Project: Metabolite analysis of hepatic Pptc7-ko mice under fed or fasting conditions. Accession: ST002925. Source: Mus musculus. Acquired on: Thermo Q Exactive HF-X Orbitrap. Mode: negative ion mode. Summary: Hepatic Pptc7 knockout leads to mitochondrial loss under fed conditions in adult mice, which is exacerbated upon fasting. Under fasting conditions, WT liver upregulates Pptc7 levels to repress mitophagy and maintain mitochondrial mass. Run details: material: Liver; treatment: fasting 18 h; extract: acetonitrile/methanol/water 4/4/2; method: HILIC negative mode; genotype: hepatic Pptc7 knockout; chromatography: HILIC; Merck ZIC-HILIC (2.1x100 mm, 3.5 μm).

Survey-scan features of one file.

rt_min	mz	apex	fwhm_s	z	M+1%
11.03	271.925	1.2e6	4	1	19
11.03	174.051	1.0e6	5	-	-
11.03	235.991	9.9e5	4	-	-
11.03	116.982	8.9e5	5	-	-
11.03	135.970	8.4e5	37	-	-
11.03	392.113	7.3e5	5	-	-
11.03	136.891	7.1e5	4	-	-
11.03	293.945	6.8e5	6	-	-
11.03	349.902	6.5e5	4	-	-
11.03	423.065	6.5e5	5	-	-
11.03	350.899	6.3e5	4	-	-
11.03	294.942	6.0e5	4	-	-
11.03	334.863	5.9e5	3	-	-
11.04	176.933	5.3e6	3	-	-
11.04	156.926	1.2e6	4	-	-
11.04	343.091	1.1e6	5	-	-
11.05	175.936	4.7e6	3	-	-
11.05	322.044	1.4e6	4	-	-
11.05	295.049	8.6e5	4	-	-
11.06	194.927	5.3e6	3	-	-
11.06	254.911	4.5e6	4	-	-
11.06	330.892	4.4e6	4	1	16
11.06	253.914	4.3e6	4	1	18
11.06	495.101	4.2e6	3	2	37
11.06	97.958	4.0e6	4	-	-
11.06	348.902	3.9e6	4	-	-
11.06	79.956	2.6e6	4	-	-
11.06	430.077	2.0e6	3	-	-
11.06	176.940	1.1e6	3	-	-
11.06	408.869	9.0e5	4	-	-
11.06	565.179	7.6e5	3	-	-
11.06	426.879	7.5e5	4	-	-
11.06	415.066	7.0e5	3	-	-
11.06	96.726	6.9e5	3	-	-
11.06	97.193	6.4e5	2	-	-
11.06	218.944	6.3e5	4	-	-
11.06	401.051	6.1e5	2	-	-
11.07	280.011	5.5e6	3	1	6
11.07	332.110	2.6e6	4	1	15
11.07	216.909	2.3e6	3	-	-
11.07	536.069	1.2e6	3	-	-
11.07	258.029	1.0e6	4	-	-
11.07	339.075	9.4e5	5	-	-
11.07	312.881	8.9e5	3	-	-
11.08	358.036	4.8e6	3	1	11
11.08	160.190	3.9e6	3	-	-
11.08	283.049	3.4e6	4	-	-
11.08	98.060	3.2e6	3	-	-
11.08	129.018	2.8e6	4	-	-
11.08	160.023	2.4e6	5	-	-
11.08	317.099	2.4e6	4	1	16
11.08	85.028	1.2e6	4	-	-
11.08	197.986	8.0e5	6	-	-
11.08	154.876	7.8e5	11	-	-
11.08	301.993	7.5e5	3	-	-
11.08	376.047	6.7e5	3	-	-
11.08	351.104	6.4e5	3	-	-
11.09	303.083	2.2e6	5	-	-
11.09	259.986	1.4e6	6	-	-
11.09	439.566	9.9e5	3	-	-
11.09	436.013	8.8e5	3	-	-
11.09	159.565	8.0e5	5	-	-
11.10	235.953	3.1e6	3	-	-
11.10	334.026	2.7e6	6	1	14
11.10	114.055	1.8e6	6	-	-
11.10	214.048	1.5e6	5	-	-
11.10	412.004	1.2e6	5	1	27
11.10	313.931	6.4e5	3	-	-
11.10	96.044	6.3e5	5	-	-
11.11	271.057	5.2e6	5	1	10
11.11	343.112	3.5e6	3	1	14
11.11	161.058	3.0e6	5	-	-
11.11	157.013	2.4e6	3	-	-
11.11	220.028	1.9e6	5	-	-
11.11	202.017	1.5e6	5	-	-
11.11	332.171	1.4e6	5	-	-
11.11	198.017	1.3e6	5	-	-
11.11	197.021	1.0e6	4	-	-
11.11	365.094	7.4e5	3	-	-
11.11	160.558	7.4e5	4	-	-
11.11	203.092	6.9e5	4	-	-
11.11	143.034	6.7e5	6	-	-
11.11	264.035	6.0e5	6	-	-
11.11	223.057	6.0e5	3	-	-
11.12	91.029	9.9e5	6	-	-
11.12	96.008	6.0e5	5	-	-
11.13	203.067	3.7e6	5	1	10
11.13	189.076	1.5e6	5	-	-
11.13	506.079	1.4e6	4	1	21
11.13	185.056	1.3e6	4	-	-
11.14	113.936	2.6e6	3	-	-
11.14	321.610	6.5e5	3	-	-
11.14	324.456	6.4e5	3	-	-
11.14	129.055	6.2e5	9	-	-
11.14	484.096	5.8e5	3	-	-
11.15	588.075	4.3e6	3	1	22
11.15	345.010	3.7e6	4	-	-
11.15	420.995	2.7e6	4	-	-
11.15	556.960	2.0e6	4	1	21
11.15	280.023	1.6e6	4	-	-
